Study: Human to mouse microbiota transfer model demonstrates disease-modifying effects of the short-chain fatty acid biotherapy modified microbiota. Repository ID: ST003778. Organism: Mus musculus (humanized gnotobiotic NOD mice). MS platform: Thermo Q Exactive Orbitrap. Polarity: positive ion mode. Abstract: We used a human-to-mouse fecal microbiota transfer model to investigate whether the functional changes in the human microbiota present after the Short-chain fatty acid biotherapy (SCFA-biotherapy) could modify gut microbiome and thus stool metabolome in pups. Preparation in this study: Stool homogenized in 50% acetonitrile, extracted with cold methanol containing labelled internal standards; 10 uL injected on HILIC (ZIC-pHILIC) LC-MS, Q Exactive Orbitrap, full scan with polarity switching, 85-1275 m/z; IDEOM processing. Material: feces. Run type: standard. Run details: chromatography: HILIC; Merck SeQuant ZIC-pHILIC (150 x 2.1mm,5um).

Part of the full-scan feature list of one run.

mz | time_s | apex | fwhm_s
262.144 | 631 | 1.1e5 | 15
276.183 | 631 | 1.1e5 | 6
170.141 | 631 | 9.8e4 | 11
158.097 | 631 | 9.2e4 | 12
283.070 | 632 | 1.6e5 | 12
253.923 | 632 | 9.2e4 | 10
188.092 | 633 | 2.1e5 | 21
85.028 | 633 | 1.2e5 | 13
679.572 | 633 | 1.0e5 | 14
212.062 | 634 | 3.6e5 | 19
212.123 | 634 | 2.5e5 | 14
340.192 | 634 | 2.2e5 | 4
340.339 | 634 | 1.6e5 | 10
204.160 | 634 | 1.1e5 | 10
676.812 | 634 | 1.1e5 | 10
192.172 | 634 | 1.0e5 | 9
227.139 | 634 | 1.0e5 | 6
305.110 | 635 | 2.6e5 | 13
187.145 | 636 | 9.1e4 | 10
343.307 | 637 | 2.8e5 | 30
309.109 | 637 | 1.8e5 | 15
235.118 | 637 | 1.5e5 | 14
212.178 | 637 | 1.2e5 | 18
327.092 | 637 | 1.1e5 | 8
147.113 | 637 | 1.0e5 | 13
231.074 | 638 | 1.7e5 | 13
136.076 | 638 | 1.4e5 | 12
146.060 | 638 | 9.1e4 | 7
192.066 | 638 | 4.0e5 | 12
171.121 | 638 | 1.2e5 | 9
323.063 | 638 | 1.2e5 | 7
702.496 | 638 | 1.2e5 | 10
224.186 | 638 | 9.4e4 | 6
197.129 | 638 | 9.0e4 | 5
151.097 | 639 | 1.7e5 | 56
192.168 | 639 | 1.0e5 | 16
208.134 | 640 | 2.7e5 | 39
194.145 | 640 | 2.2e5 | 28
211.181 | 640 | 1.1e5 | 21
204.087 | 641 | 1.6e5 | 32
189.116 | 642 | 3.9e5 | 10
212.134 | 642 | 3.0e5 | 13
126.055 | 642 | 1.6e5 | 17
149.118 | 642 | 1.5e5 | 68
640.833 | 642 | 9.9e4 | 18
319.896 | 642 | 9.3e4 | 16
340.205 | 643 | 1.7e5 | 14
212.175 | 643 | 1.5e5 | 44
260.088 | 643 | 1.3e5 | 13
186.912 | 643 | 9.5e4 | 9
380.901 | 644 | 5.7e5 | 257
227.043 | 644 | 5.4e5 | 13
127.062 | 644 | 5.3e5 | 14
110.035 | 644 | 5.1e5 | 12
143.082 | 644 | 4.4e5 | 13
144.066 | 644 | 4.4e5 | 13
233.051 | 644 | 1.8e5 | 13
365.208 | 644 | 1.8e5 | 7
413.791 | 644 | 1.7e5 | 16
292.151 | 644 | 1.4e5 | 12
294.207 | 644 | 1.4e5 | 27
424.025 | 644 | 1.1e5 | 22
187.108 | 644 | 1.1e5 | 19
472.380 | 644 | 1.0e5 | 13
133.065 | 645 | 4.1e5 | 37
102.092 | 645 | 3.7e5 | 177
101.071 | 645 | 2.0e5 | 10
102.055 | 645 | 1.5e5 | 21
340.042 | 645 | 1.3e5 | 27
285.241 | 645 | 1.3e5 | 8
180.103 | 645 | 1.2e5 | 31
157.170 | 645 | 1.2e5 | 27
158.097 | 645 | 1.2e5 | 11
183.066 | 645 | 9.9e4 | 27
189.070 | 646 | 4.8e5 | 11
486.836 | 646 | 1.5e5 | 32
621.857 | 646 | 1.2e5 | 8
297.060 | 647 | 6.4e5 | 14
242.078 | 647 | 2.4e5 | 14
111.044 | 647 | 1.1e5 | 44
189.054 | 648 | 3.6e5 | 6
372.250 | 648 | 1.4e5 | 12
946.794 | 648 | 9.2e4 | 20
269.088 | 649 | 2.3e5 | 16
209.165 | 649 | 2.1e5 | 16
150.022 | 649 | 1.6e5 | 16
592.831 | 649 | 1.4e5 | 11
130.109 | 649 | 1.2e5 | 48
480.822 | 649 | 1.1e5 | 19
210.150 | 649 | 1.1e5 | 20
648.819 | 649 | 1.1e5 | 25
693.815 | 649 | 9.0e4 | 6
261.109 | 650 | 2.8e5 | 14
307.213 | 650 | 1.4e5 | 6
221.117 | 650 | 1.1e5 | 10
212.012 | 650 | 1.1e5 | 11
193.096 | 650 | 1.1e5 | 46
125.108 | 650 | 9.1e4 | 29
291.070 | 651 | 4.7e5 | 13
307.044 | 651 | 2.1e5 | 15
90.091 | 651 | 2.0e5 | 67
105.070 | 651 | 1.3e5 | 23
253.924 | 651 | 9.5e4 | 12
137.046 | 652 | 3.1e5 | 16
236.181 | 652 | 1.3e5 | 4
172.170 | 652 | 1.2e5 | 30
174.113 | 652 | 1.1e5 | 37
268.105 | 653 | 3.3e5 | 13
392.288 | 653 | 1.5e5 | 30
356.856 | 653 | 1.0e5 | 13
268.191 | 653 | 1.0e5 | 18
152.057 | 654 | 3.9e5 | 17
290.087 | 654 | 1.7e5 | 13
145.986 | 654 | 1.4e5 | 51
358.894 | 654 | 1.3e5 | 42
462.852 | 654 | 1.2e5 | 4
163.133 | 654 | 1.1e5 | 54
106.086 | 655 | 1.2e5 | 15
766.805 | 655 | 9.6e4 | 23
248.150 | 655 | 9.2e4 | 8
100.112 | 656 | 2.8e5 | 15
340.316 | 656 | 1.6e5 | 24
453.278 | 656 | 1.4e5 | 10
352.876 | 656 | 1.2e5 | 25
187.145 | 656 | 1.0e5 | 17
193.135 | 656 | 9.9e4 | 6
192.030 | 658 | 1.6e5 | 16
968.779 | 658 | 1.4e5 | 17
259.118 | 658 | 9.5e4 | 6
212.079 | 659 | 3.4e5 | 11
236.181 | 659 | 1.4e5 | 5
590.856 | 659 | 1.3e5 | 15
702.495 | 659 | 1.2e5 | 9
319.896 | 659 | 1.1e5 | 16
350.268 | 659 | 9.4e4 | 11
542.855 | 660 | 1.2e5 | 12
676.811 | 661 | 1.1e5 | 10
187.070 | 661 | 1.0e5 | 10
212.180 | 662 | 1.3e5 | 15
216.059 | 663 | 1.9e5 | 12
184.145 | 663 | 1.2e5 | 16
135.044 | 663 | 1.1e5 | 10
227.199 | 663 | 9.6e4 | 12
387.995 | 663 | 9.4e4 | 15
203.956 | 664 | 1.2e5 | 14
212.015 | 664 | 1.2e5 | 8
251.055 | 664 | 1.0e5 | 12
261.122 | 664 | 9.4e4 | 24
128.107 | 664 | 9.1e4 | 9
100.112 | 665 | 2.8e5 | 15
88.076 | 665 | 2.5e5 | 7
252.049 | 665 | 1.4e5 | 28
182.191 | 665 | 1.2e5 | 51
173.129 | 665 | 1.0e5 | 57
685.830 | 665 | 9.2e4 | 11
212.129 | 666 | 4.3e5 | 11
379.238 | 666 | 1.9e5 | 55
203.107 | 666 | 1.2e5 | 60
139.039 | 667 | 9.5e4 | 10
212.056 | 668 | 3.7e5 | 7
262.144 | 668 | 1.1e5 | 13
682.822 | 668 | 1.0e5 | 10
252.159 | 668 | 1.0e5 | 50
112.035 | 669 | 3.4e5 | 5
174.124 | 669 | 1.1e5 | 11
643.838 | 669 | 9.4e4 | 8
195.089 | 669 | 9.4e4 | 18
800.813 | 670 | 2.8e5 | 148
358.894 | 670 | 1.5e5 | 14
679.452 | 670 | 1.2e5 | 27
150.055 | 670 | 9.6e4 | 26
215.176 | 671 | 1.3e5 | 20
501.076 | 671 | 9.4e4 | 4
130.958 | 672 | 1.0e5 | 7
158.118 | 672 | 9.8e4 | 22
222.113 | 673 | 4.5e5 | 302
200.202 | 673 | 2.5e5 | 29
112.019 | 673 | 2.5e5 | 14
212.135 | 673 | 2.3e5 | 14
479.095 | 673 | 1.8e5 | 19
342.266 | 673 | 1.5e5 | 22
350.268 | 673 | 1.4e5 | 8
357.283 | 673 | 1.4e5 | 59
126.055 | 673 | 1.0e5 | 13
193.134 | 673 | 1.0e5 | 36
480.854 | 673 | 9.5e4 | 4
88.076 | 674 | 3.1e5 | 23
212.068 | 674 | 2.4e5 | 24
296.052 | 674 | 1.8e5 | 59
345.121 | 674 | 1.7e5 | 19
223.117 | 674 | 1.4e5 | 8
180.044 | 674 | 1.4e5 | 32
150.027 | 674 | 1.2e5 | 54
131.163 | 674 | 1.0e5 | 4
112.040 | 675 | 4.6e5 | 20
95.024 | 675 | 2.1e5 | 11
329.077 | 675 | 1.9e5 | 14
184.072 | 675 | 1.9e5 | 19
183.066 | 675 | 1.2e5 | 28
648.820 | 675 | 1.1e5 | 20
